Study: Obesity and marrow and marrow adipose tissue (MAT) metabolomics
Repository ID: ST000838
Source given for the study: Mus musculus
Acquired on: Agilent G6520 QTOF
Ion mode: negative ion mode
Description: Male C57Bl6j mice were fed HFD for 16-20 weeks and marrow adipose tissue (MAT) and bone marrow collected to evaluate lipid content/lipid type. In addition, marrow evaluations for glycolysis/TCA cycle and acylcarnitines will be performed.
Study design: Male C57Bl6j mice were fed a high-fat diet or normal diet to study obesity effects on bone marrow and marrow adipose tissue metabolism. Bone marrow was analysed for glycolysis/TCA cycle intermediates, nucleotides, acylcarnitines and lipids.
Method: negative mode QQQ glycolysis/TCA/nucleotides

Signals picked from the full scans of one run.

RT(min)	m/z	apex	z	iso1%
0.17	415.2	3.7e2	-	-
0.17	233.1	3.4e2	-	-
0.17	293.2	3.3e2	-	-
0.17	275.0	3.0e2	-	-
0.19	274.0	3.6e2	-	-
0.21	335.9	3.3e2	-	-
0.22	153.9	4.3e2	-	-
0.24	502.3	4.2e2	-	-
0.24	112.1	3.9e2	-	-
0.27	277.0	3.6e2	-	-
0.29	339.0	5.2e2	-	-
0.34	261.1	5.7e2	-	-
0.34	111.0	4.0e2	-	-
0.34	474.8	2.9e2	-	-
0.36	253.2	5.6e2	-	-
0.36	208.1	3.2e2	-	-
0.36	309.1	3.1e2	-	-
0.37	311.2	5.2e2	-	-
0.37	381.0	4.1e2	-	-
0.37	472.1	3.4e2	-	-
0.39	291.1	2.9e2	-	-
0.42	372.1	3.8e2	-	-
0.44	442.9	3.9e2	-	-
0.44	473.3	2.7e2	-	-
0.46	339.0	6.4e2	-	-
0.46	274.0	6.4e2	-	-
0.47	313.9	3.4e2	-	-
0.47	209.1	2.8e2	-	-
0.49	261.0	4.5e2	-	-
0.52	153.9	4.8e2	-	-
0.52	177.0	3.3e2	-	-
0.52	297.1	3.0e2	-	-
0.56	282.3	4.3e2	-	-
0.56	357.0	4.0e2	-	-
0.61	233.1	3.1e2	-	-
0.64	621.3	7.3e2	-	-
0.64	311.2	5.7e2	-	-
0.64	259.9	4.4e2	-	-
0.64	326.0	3.8e2	-	-
0.66	274.0	6.5e2	-	-
0.67	261.1	7.8e2	-	-
0.67	335.9	3.4e2	-	-
0.67	980.0	2.5e2	-	-
0.69	265.1	4.6e2	-	-
0.69	388.1	4.5e2	-	-
0.70	316.1	3.7e2	-	-
0.72	131.0	4.4e2	-	-
0.74	253.2	5.8e2	-	-
0.75	311.2	6.2e2	-	-
0.75	263.1	2.5e2	-	-
0.77	293.9	4.9e2	-	-
0.77	472.1	3.7e2	-	-
0.82	294.9	4.0e2	-	-
0.82	337.9	3.8e2	-	-
0.84	345.1	4.5e2	-	-
0.85	311.1	5.0e2	-	-
0.85	155.9	3.7e2	-	-
0.89	274.0	6.0e2	-	-
0.89	208.1	4.0e2	-	-
0.89	297.1	3.4e2	-	-
0.90	339.0	4.6e2	-	-
0.92	348.9	3.2e2	-	-
0.94	332.9	4.2e2	-	-
0.95	365.9	6.0e2	-	-
0.95	350.9	5.8e2	-	-
0.95	515.3	3.3e2	-	-
0.95	502.3	3.0e2	-	-
0.97	486.3	6.0e2	-	-
0.97	261.0	5.6e2	-	-
0.97	177.0	3.8e2	-	-
0.99	513.3	3.3e2	-	-
1.00	233.0	4.8e2	-	-
1.00	381.0	4.1e2	-	-
1.00	331.9	3.1e2	-	-
1.00	367.9	3.0e2	-	-
1.00	531.3	2.9e2	-	-
1.04	261.0	6.1e2	-	-
1.04	442.9	3.9e2	-	-
1.04	431.0	3.1e2	-	-
1.05	274.0	6.9e2	-	-
1.05	472.0	4.0e2	-	-
1.07	171.1	4.7e2	-	-
1.07	253.1	4.6e2	-	-
1.09	529.3	3.5e2	-	-
1.09	211.9	2.9e2	-	-
1.15	339.1	5.0e2	-	-
1.15	293.9	3.7e2	-	-
1.15	297.1	3.4e2	-	-
1.17	208.1	4.7e2	-	-
1.17	501.3	4.6e2	-	-
1.17	263.1	3.3e2	-	-
1.19	261.1	5.6e2	-	-
1.19	388.1	4.4e2	-	-
1.20	253.2	7.7e2	-	-
1.20	472.2	4.1e2	-	-
1.20	155.9	3.5e2	-	-
1.22	277.0	4.7e2	-	-
1.22	111.0	3.6e2	-	-
1.24	621.3	7.1e2	1	47
1.24	357.0	4.1e2	-	-
